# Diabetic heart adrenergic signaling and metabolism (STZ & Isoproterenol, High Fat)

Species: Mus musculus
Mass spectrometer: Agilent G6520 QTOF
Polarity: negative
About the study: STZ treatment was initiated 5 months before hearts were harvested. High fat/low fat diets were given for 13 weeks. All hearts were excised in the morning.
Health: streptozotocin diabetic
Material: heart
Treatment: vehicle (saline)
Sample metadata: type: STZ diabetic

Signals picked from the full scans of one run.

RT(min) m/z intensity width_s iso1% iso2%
11.02 298.034 3.2e3 11 - -
11.02 334.012 2.5e3 10 - -
11.02 320.018 1.4e3 10 - -
11.02 832.559 9.1e2 21 - -
11.02 357.991 8.9e2 10 - -
11.04 300.097 3.5e3 11 - -
11.04 225.086 2.6e3 9 - -
11.04 103.036 2.5e3 9 - -
11.04 304.059 2.2e3 13 28 -
11.04 400.044 2.0e3 14 30 18
11.04 679.258 2.0e3 8 38 -
11.04 632.238 1.4e3 12 46 -
11.04 609.128 1.2e3 10 - -
11.04 120.035 9.2e2 22 - -
11.04 547.166 8.0e2 7 - -
11.04 156.950 7.8e2 42 - -
11.06 262.059 2.2e3 10 - -
11.06 300.031 2.1e3 9 - -
11.06 459.188 1.6e3 10 26 -
11.06 373.116 1.3e3 11 33 -
11.06 355.994 9.9e2 13 - -
11.06 138.012 9.4e2 13 - -
11.06 245.093 8.3e2 8 - -
11.07 239.107 3.5e3 16 - -
11.07 451.167 2.2e3 14 - -
11.07 558.351 1.8e3 13 35 -
11.07 172.073 1.1e3 11 - -
11.09 116.031 1.3e3 16 - -
11.09 536.194 1.1e3 9 - -
11.09 865.556 9.6e2 75 53 -
11.11 405.146 1.3e3 30 - -
11.11 241.080 9.1e2 11 - -
11.12 331.084 1.1e3 11 - -
11.12 367.061 8.8e2 11 - -
11.14 217.112 3.0e3 10 - -
11.16 256.228 1.5e3 271 - -
11.16 819.547 8.5e2 17 - -
11.19 181.001 1.1e3 16 - -
11.21 207.970 2.0e3 11 - -
11.21 413.076 1.2e3 13 - -
